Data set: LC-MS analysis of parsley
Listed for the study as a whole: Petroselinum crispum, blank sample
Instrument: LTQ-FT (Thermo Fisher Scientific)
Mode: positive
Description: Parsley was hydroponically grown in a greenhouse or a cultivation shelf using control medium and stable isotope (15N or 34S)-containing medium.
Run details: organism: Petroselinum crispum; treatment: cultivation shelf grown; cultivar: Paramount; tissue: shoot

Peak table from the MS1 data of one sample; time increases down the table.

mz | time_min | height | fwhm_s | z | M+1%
614.2892 | 62.22 | 3.7e4 | 47 | - | -
1113.1255 | 62.34 | 6.2e4 | 83 | - | -
614.3067 | 62.38 | 3.8e4 | 17 | - | -
890.0983 | 62.43 | 5.0e4 | 57 | - | -
1148.1402 | 62.47 | 1.3e5 | 100 | 2 | 120
1482.4959 | 62.47 | 3.7e4 | 69 | - | -
889.6981 | 62.51 | 4.0e4 | 93 | - | -
889.8981 | 62.55 | 6.3e4 | 59 | - | -
1148.8925 | 62.59 | 1.2e5 | 105 | - | -
1149.1423 | 62.63 | 6.3e4 | 103 | 1 | 7
918.9132 | 62.63 | 4.4e4 | 52 | 1 | 20
1147.8898 | 62.67 | 5.6e4 | 88 | - | -
919.1134 | 62.67 | 3.8e4 | 93 | - | -
1111.6217 | 62.71 | 1.3e5 | 76 | - | -
614.2861 | 62.76 | 3.8e4 | 34 | - | -
1482.8298 | 62.76 | 3.7e4 | 71 | - | -
1034.5113 | 63.04 | 6.4e4 | 27 | 1 | 50
1327.0477 | 63.48 | 1.1e5 | 60 | 1 | 27
1327.7149 | 63.52 | 4.5e4 | 57 | - | -
1326.3807 | 63.56 | 1.0e5 | 67 | 1 | 70
994.7874 | 63.56 | 5.2e4 | 53 | 2 | 129
995.0376 | 63.60 | 6.5e4 | 62 | 2 | 82
1326.7142 | 63.64 | 1.1e5 | 67 | - | -
1326.0478 | 63.73 | 6.8e4 | 70 | - | -
316.2845 | 63.84 | 1.0e5 | 14 | 1 | 17
1004.5004 | 63.96 | 7.7e4 | 31 | 1 | 55
666.3693 | 65.05 | 1.1e5 | 17 | 1 | 35
631.3320 | 65.05 | 6.5e4 | 15 | 1 | 28
811.2444 | 65.12 | 7.6e4 | 19 | 1 | 43
659.2710 | 65.26 | 8.5e4 | 22 | 1 | 38
777.2596 | 65.30 | 1.3e5 | 22 | 1 | 36
643.2761 | 65.30 | 1.3e5 | 15 | 1 | 43
536.2675 | 65.30 | 9.0e4 | 26 | 1 | 32
1002.4840 | 65.33 | 4.5e4 | 28 | 1 | 56
343.2954 | 65.63 | 5.6e4 | 18 | 1 | 24
974.4898 | 66.09 | 4.9e4 | 25 | 1 | 56
1016.5000 | 66.20 | 8.9e4 | 26 | 1 | 60
187.0382 | 66.34 | 3.8e4 | 16 | - | -
552.8641 | 66.38 | 4.0e4 | 45 | - | -
228.0654 | 66.57 | 7.0e4 | 26 | 1 | 17
614.2719 | 66.57 | 4.6e4 | 14 | - | -
228.0647 | 66.57 | 4.2e4 | 29 | 1 | 27
552.8440 | 66.57 | 4.0e4 | 14 | - | -
187.0383 | 66.61 | 9.6e4 | 33 | 1 | 18
614.2914 | 66.65 | 4.8e4 | 17 | - | -
691.0755 | 66.65 | 3.9e4 | 41 | - | -
187.0390 | 66.68 | 1.0e5 | 24 | 1 | 17
614.2807 | 66.78 | 4.9e4 | 31 | - | -
552.8546 | 66.78 | 4.5e4 | 33 | - | -
691.0625 | 66.78 | 4.0e4 | 31 | - | -
318.3001 | 66.81 | 1.4e5 | 15 | 1 | 19
1017.3340 | 67.28 | 4.9e4 | 99 | - | -
634.3152 | 67.36 | 5.1e4 | 16 | 1 | 37
1017.5846 | 67.54 | 6.0e4 | 80 | 1 | 17
1356.7782 | 67.54 | 4.3e4 | 99 | 1 | 26
1356.1096 | 67.58 | 4.5e4 | 113 | - | -
1017.8351 | 67.62 | 4.9e4 | 91 | - | -
552.8518 | 67.62 | 3.8e4 | 13 | - | -
1356.4438 | 67.65 | 5.1e4 | 109 | - | -
614.2810 | 67.65 | 4.4e4 | 15 | - | -
614.2720 | 67.73 | 3.9e4 | 13 | - | -
691.0658 | 67.73 | 3.9e4 | 38 | - | -
217.0486 | 67.80 | 1.2e5 | 32 | 1 | 21
614.2900 | 67.80 | 4.4e4 | 11 | - | -
552.8593 | 67.80 | 3.9e4 | 11 | - | -
1210.9007 | 67.91 | 5.4e4 | 60 | - | -
1209.6485 | 67.95 | 1.3e5 | 72 | - | -
1210.4002 | 67.99 | 1.2e5 | 74 | 1 | 11
1209.3972 | 68.11 | 4.6e4 | 71 | - | -
1210.6505 | 68.19 | 7.4e4 | 78 | 1 | 10
583.2550 | 68.50 | 1.0e5 | 16 | 1 | 33
614.2997 | 69.12 | 3.8e4 | 21 | - | -
614.3087 | 69.20 | 4.0e4 | 31 | - | -
1011.2727 | 69.24 | 4.2e4 | 31 | 2 | 109
1002.0363 | 69.28 | 1.3e5 | 24 | 1 | 18
1001.7855 | 69.28 | 1.1e5 | 21 | 2 | 104
1002.5377 | 69.28 | 7.7e4 | 29 | - | -
1011.5237 | 69.28 | 4.9e4 | 26 | 2 | 73
1015.2669 | 69.32 | 6.5e4 | 24 | 2 | 115
1001.5347 | 69.32 | 5.7e4 | 19 | - | -
614.2852 | 69.32 | 4.2e4 | 21 | - | -
1341.0516 | 69.32 | 4.1e4 | 45 | - | -
552.8629 | 69.32 | 4.0e4 | 34 | - | -
1015.0149 | 69.32 | 3.9e4 | 21 | 2 | 186
691.0682 | 69.32 | 3.8e4 | 19 | - | -
634.3154 | 69.76 | 7.1e4 | 16 | 1 | 35
648.3309 | 70.48 | 6.2e4 | 18 | 1 | 40
1455.4157 | 70.69 | 5.5e4 | 20 | 3 | 274
1105.7966 | 70.69 | 5.2e4 | 23 | 1 | 29
1105.5464 | 70.69 | 4.1e4 | 21 | 2 | 110
1092.0657 | 70.73 | 1.2e5 | 25 | 2 | 137
1092.8179 | 70.73 | 9.9e4 | 23 | 1 | 11
1091.8148 | 70.77 | 5.1e4 | 23 | - | -
247.0598 | 70.87 | 6.2e4 | 8 | - | -
247.0586 | 70.87 | 3.7e4 | 13 | - | -
258.0393 | 71.01 | 7.1e4 | 11 | - | -
248.0631 | 71.04 | 5.5e4 | 13 | 1 | 12
789.7721 | 71.12 | 4.1e4 | 38 | - | -
258.0395 | 71.22 | 1.1e5 | 19 | 1 | 14
552.8493 | 71.22 | 7.6e4 | 24 | - | -
